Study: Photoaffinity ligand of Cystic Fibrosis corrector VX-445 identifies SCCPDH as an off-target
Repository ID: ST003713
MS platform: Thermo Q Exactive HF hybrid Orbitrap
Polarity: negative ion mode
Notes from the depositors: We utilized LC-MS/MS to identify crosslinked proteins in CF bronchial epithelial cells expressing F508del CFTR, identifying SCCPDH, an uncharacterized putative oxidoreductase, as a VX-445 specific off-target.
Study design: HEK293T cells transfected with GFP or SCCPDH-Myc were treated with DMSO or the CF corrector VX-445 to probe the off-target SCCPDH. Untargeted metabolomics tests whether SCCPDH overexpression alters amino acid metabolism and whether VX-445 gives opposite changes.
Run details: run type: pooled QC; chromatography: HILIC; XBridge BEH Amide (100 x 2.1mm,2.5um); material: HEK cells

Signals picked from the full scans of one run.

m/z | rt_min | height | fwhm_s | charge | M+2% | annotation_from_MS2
117.019 | 1.94 | 9.6e6 | 5 | 1 | 1 | C4H5O4-
73.029 | 1.95 | 6.8e5 | 3 | 1 | - |
239.904 | 1.96 | 3.0e5 | 10 | - | - |
195.906 | 1.98 | 7.6e5 | 10 | 1 | - |
146.965 | 1.98 | 7.3e5 | 12 | - | - |
240.902 | 1.98 | 4.8e5 | 10 | - | - |
103.920 | 1.98 | 3.0e5 | 10 | - | - |
243.899 | 1.99 | 7.9e6 | 10 | - | - |
241.899 | 1.99 | 4.7e6 | 10 | - | - |
245.895 | 1.99 | 3.1e6 | 10 | - | - |
247.892 | 1.99 | 4.2e5 | 10 | 1 | 30 |
137.035 | 1.99 | 3.0e5 | 9 | - | - | C6H5N2O2-
214.880 | 2.07 | 6.5e5 | 14 | - | - |
117.018 | 2.07 | 4.7e5 | 3 | - | - |
132.867 | 2.09 | 2.5e5 | 8 | - | - |
190.054 | 2.11 | 3.3e5 | 6 | 1 | 4 | C7H12NO3S-
281.099 | 2.11 | 6.0e5 | 3 | 1 | 2 |
218.103 | 2.14 | 3.7e6 | 5 | 1 | 1 |
133.991 | 2.14 | 3.9e5 | 3 | 1 | 5 |
244.100 | 2.16 | 3.4e5 | 5 | 1 | 8 |
112.985 | 2.19 | 3.4e5 | 10 | - | - |
115.039 | 2.19 | 2.9e5 | 3 | - | - |
105.017 | 2.22 | 6.1e5 | 4 | - | - |
115.039 | 2.25 | 3.8e5 | 3 | - | - |
159.008 | 2.26 | 5.1e5 | 12 | - | - |
158.011 | 2.26 | 3.6e5 | 12 | - | - |
249.021 | 2.26 | 3.0e5 | 10 | - | - |
104.021 | 2.26 | 2.9e5 | 12 | - | - |
205.014 | 2.26 | 1.4e6 | 12 | - | - |
204.017 | 2.26 | 1.0e6 | 12 | - | - |
248.024 | 2.26 | 2.9e5 | 10 | - | - |
115.039 | 2.27 | 4.2e5 | 4 | - | - |
203.021 | 2.27 | 2.8e5 | 12 | - | - |
112.985 | 2.29 | 3.3e5 | 4 | - | - |
89.024 | 2.41 | 1.4e6 | 1 | - | - |
203.034 | 2.42 | 4.8e5 | 2 | 1 | 27 |
202.038 | 2.42 | 3.7e5 | 2 | - | - |
90.028 | 2.43 | 7.5e5 | 1 | - | - |
89.024 | 2.45 | 8.7e7 | 1 | - | - |
114.024 | 2.45 | 3.6e5 | 8 | - | - |
161.026 | 2.45 | 3.5e5 | 9 | - | - |
91.029 | 2.46 | 9.2e5 | 1 | - | - |
232.975 | 2.46 | 2.9e5 | 10 | - | - |
115.020 | 2.47 | 1.2e6 | 11 | - | - |
89.024 | 2.47 | 2.0e8 | 2 | - | - |
187.041 | 2.47 | 3.5e7 | 7 | 1 | - |
186.045 | 2.47 | 9.2e6 | 7 | 1 | 25 |
201.038 | 2.48 | 9.7e5 | 12 | - | - |
87.009 | 2.48 | 4.7e5 | 7 | - | - |
189.045 | 2.48 | 4.3e5 | 7 | - | - |
89.024 | 2.49 | 2.1e8 | 1 | 1 | 1 |
231.967 | 2.49 | 2.4e5 | 6 | - | - |
179.055 | 2.49 | 5.6e5 | 6 | - | - |
71.014 | 2.50 | 3.7e5 | 6 | - | - |
89.024 | 2.51 | 2.0e8 | 3 | - | - |
89.232 | 2.51 | 3.5e5 | 2 | - | - |
88.817 | 2.51 | 3.9e5 | 2 | - | - |
112.985 | 2.52 | 4.4e5 | 22 | - | - |
89.024 | 2.55 | 1.3e8 | 1 | - | - |
89.024 | 2.57 | 1.1e8 | 3 | - | - |
243.968 | 2.59 | 4.6e5 | 20 | - | - |
89.024 | 2.61 | 5.8e7 | 4 | - | - |
173.009 | 2.67 | 1.2e6 | 6 | 1 | - |
129.019 | 2.67 | 3.4e5 | 2 | - | - |
161.045 | 2.67 | 3.6e5 | 3 | 1 | - | C6H9O5-
89.024 | 2.70 | 3.0e7 | 6 | 1 | 1 |
90.028 | 2.72 | 8.2e5 | 2 | - | - |
90.028 | 2.76 | 6.9e5 | 2 | - | - |
130.050 | 2.77 | 8.6e5 | 3 | 1 | - |
89.024 | 2.80 | 1.9e7 | 3 | 1 | - |
112.985 | 2.80 | 3.7e5 | 7 | - | - |
189.057 | 2.80 | 5.8e5 | 11 | 1 | - |
89.024 | 2.83 | 1.5e7 | 3 | - | - |
112.985 | 2.83 | 3.9e5 | 1 | - | - |
112.985 | 2.85 | 3.4e5 | 2 | 1 | - |
89.024 | 2.87 | 1.3e7 | 3 | - | - |
160.841 | 2.90 | 2.8e5 | 22 | - | - |
112.985 | 2.91 | 3.8e5 | 2 | - | - |
89.024 | 2.91 | 1.0e7 | 2 | - | - |
162.838 | 2.93 | 2.7e5 | 22 | - | - |
112.985 | 2.94 | 3.6e5 | 2 | - | - |
89.025 | 2.95 | 8.7e6 | 1 | - | - |
89.024 | 2.97 | 8.3e6 | 2 | - | - |
89.024 | 3.00 | 7.0e6 | 2 | - | - |
89.024 | 3.04 | 6.0e6 | 1 | 1 | - |
89.024 | 3.05 | 5.5e6 | 1 | - | - |
112.985 | 3.11 | 3.2e5 | 4 | 1 | - |
112.985 | 3.15 | 3.4e5 | 2 | - | - |
356.121 | 3.18 | 2.9e5 | 11 | 1 | - |
312.095 | 3.22 | 4.3e5 | 15 | - | - | C11H14N5O6-
112.985 | 3.23 | 3.6e5 | 2 | - | - |
112.985 | 3.25 | 3.6e5 | 2 | - | - |
87.009 | 3.31 | 1.1e6 | 1 | - | - |
89.024 | 3.31 | 3.1e6 | 3 | - | - |
87.009 | 3.32 | 1.2e6 | 2 | - | - |
89.025 | 3.39 | 2.4e6 | 1 | - | - |
261.088 | 3.41 | 2.4e5 | 8 | 1 | 5 |
89.024 | 3.41 | 2.5e6 | 2 | - | - |
89.024 | 3.44 | 2.4e6 | 5 | - | - |
112.985 | 3.52 | 3.6e5 | 3 | - | - |
89.024 | 3.54 | 2.0e6 | 1 | - | - |
112.985 | 3.55 | 3.3e5 | 1 | - | - |
112.985 | 3.55 | 3.4e5 | 1 | - | - |
89.024 | 3.56 | 2.0e6 | 3 | - | - |
112.985 | 3.63 | 3.5e5 | 5 | - | - |
132.867 | 3.63 | 2.4e5 | 7 | - | - |
112.985 | 3.67 | 3.7e5 | 2 | - | - |
112.985 | 3.68 | 3.6e5 | 1 | - | - |
89.024 | 3.71 | 1.8e6 | 2 | - | - |
112.985 | 3.74 | 4.2e5 | 4 | - | - |
89.024 | 3.75 | 1.7e6 | 2 | - | - |
89.024 | 3.77 | 1.5e6 | 1 | - | - |
112.985 | 3.79 | 4.4e5 | 4 | - | - |
89.024 | 3.82 | 1.9e6 | 2 | - | - |
112.985 | 3.85 | 6.1e5 | 2 | - | - |
89.024 | 3.85 | 2.5e6 | 0 | - | - |
89.024 | 3.86 | 2.9e6 | 4 | - | - |
112.985 | 3.86 | 6.7e5 | 1 | - | - |
89.024 | 3.94 | 2.8e6 | 1 | - | - |
132.867 | 3.95 | 4.2e5 | 17 | - | - |
134.864 | 3.95 | 3.1e5 | 17 | - | - |
112.985 | 3.96 | 7.7e5 | 9 | - | - |
89.024 | 3.97 | 3.0e6 | 1 | - | - |
89.024 | 3.97 | 3.2e6 | 8 | - | - |
146.045 | 4.00 | 9.2e5 | 2 | - | - | C5H8NO4-
146.045 | 4.01 | 1.0e6 | 1 | 1 | - | C5H8NO4-
112.985 | 4.04 | 8.0e5 | 4 | - | - |
89.024 | 4.08 | 2.4e6 | 2 | - | - |
89.024 | 4.10 | 1.8e6 | 2 | - | - |
543.131 | 4.19 | 4.2e5 | 7 | - | - |
89.024 | 4.20 | 1.0e6 | 8 | - | - |
125.872 | 4.28 | 2.7e5 | 3 | - | - |
579.108 | 4.28 | 2.7e5 | 4 | - | - |
160.841 | 4.28 | 6.4e6 | 2 | - | - |
193.815 | 4.29 | 4.1e5 | 20 | - | - |
205.839 | 4.29 | 3.9e5 | 3 | - | - |
207.836 | 4.29 | 3.8e5 | 2 | - | - |
270.065 | 4.31 | 2.5e5 | 12 | - | - |
271.062 | 4.31 | 5.9e6 | 13 | - | - |
307.038 | 4.32 | 2.5e6 | 5 | 1 | 32 |
94.925 | 4.32 | 3.5e5 | 9 | - | - |
272.065 | 4.33 | 6.6e5 | 13 | 1 | - |
92.928 | 4.33 | 4.6e5 | 7 | - | - |
160.841 | 4.35 | 1.2e7 | 6 | - | - |
162.838 | 4.35 | 1.1e7 | 16 | - | - |
158.846 | 4.35 | 7.4e5 | 16 | - | - |
164.836 | 4.36 | 3.4e6 | 16 | 1 | - |
132.867 | 4.36 | 5.1e5 | 4 | - | - |
134.864 | 4.36 | 3.2e5 | 14 | - | - |
190.072 | 4.37 | 5.7e6 | 5 | 1 | 1 |
146.045 | 4.37 | 1.4e6 | 5 | 1 | - | C5H8NO4-
307.112 | 4.38 | 8.3e5 | 7 | 1 | 5 |
132.867 | 4.40 | 4.4e5 | 4 | - | - |
89.024 | 4.41 | 6.2e5 | 3 | - | - |
89.024 | 4.45 | 5.9e5 | 4 | - | - |
96.970 | 4.45 | 3.4e5 | 5 | - | - |
160.841 | 4.47 | 1.1e7 | 9 | - | - |
147.029 | 4.47 | 5.2e5 | 6 | 1 | - | C5H7O5-
132.867 | 4.47 | 5.0e5 | 5 | - | - |
163.839 | 4.49 | 3.4e5 | 15 | - | - |
255.822 | 4.49 | 2.2e6 | 15 | - | - |
161.842 | 4.49 | 4.6e5 | 15 | - | - |
259.816 | 4.50 | 7.6e5 | 15 | - | - |
94.925 | 4.50 | 3.6e5 | 3 | - | - |
96.969 | 4.50 | 3.2e5 | 4 | - | - |
257.819 | 4.50 | 2.2e6 | 15 | - | - |
164.838 | 4.51 | 6.9e5 | 14 | - | - |
166.835 | 4.51 | 3.9e5 | 13 | - | - |
92.928 | 4.52 | 6.9e5 | 3 | - | - |
89.024 | 4.52 | 6.7e5 | 5 | - | - |
94.925 | 4.52 | 4.7e5 | 3 | - | - |
205.839 | 4.54 | 3.8e5 | 4 | - | - |
207.836 | 4.54 | 3.8e5 | 3 | - | - |
125.872 | 4.54 | 2.5e5 | 4 | - | - |
197.808 | 4.54 | 9.2e6 | 20 | - | - |
195.811 | 4.54 | 7.2e6 | 20 | - | - |
199.805 | 4.54 | 4.4e6 | 20 | 1 | 22 |
89.024 | 4.56 | 6.8e5 | 2 | - | - |
112.985 | 4.57 | 2.8e5 | 10 | - | - |
164.835 | 4.58 | 7.7e5 | 4 | - | - |
89.024 | 4.61 | 7.1e5 | 2 | - | - |
112.985 | 4.63 | 3.2e5 | 4 | - | - |
112.985 | 4.65 | 3.4e5 | 3 | - | - |
132.867 | 4.68 | 3.2e5 | 27 | - | - |
115.003 | 4.70 | 2.7e5 | 4 | - | - |
188.056 | 4.71 | 2.8e6 | 7 | 1 | - | N-acetyl-dl-glutamic acid, C7H11NO5 [M-H]-
599.321 | 4.71 | 2.9e5 | 6 | - | - | LPI 18:0, C27H53O12P [M-H]-
89.024 | 4.78 | 7.2e5 | 21 | - | - |
147.029 | 4.82 | 4.6e5 | 10 | 1 | - | C5H7O5-
203.082 | 4.82 | 3.0e5 | 9 | 1 | - |
164.071 | 4.82 | 1.6e6 | 9 | - | - | C9H11NO2 [M-H]-
206.101 | 4.82 | 1.5e6 | 9 | - | - |
145.013 | 4.84 | 2.8e5 | 8 | 1 | - |
231.931 | 4.86 | 4.9e5 | 14 | - | - |
171.115 | 4.86 | 3.8e5 | 9 | - | - |
172.121 | 4.87 | 6.0e6 | 9 | 1 | - |
112.985 | 4.87 | 4.4e5 | 4 | - | - |
240.109 | 4.87 | 2.7e5 | 10 | 1 | - |
130.087 | 4.92 | 3.5e5 | 3 | - | - | C6H12NO2-
130.086 | 4.94 | 4.6e5 | 4 | - | - | C6H12NO2-
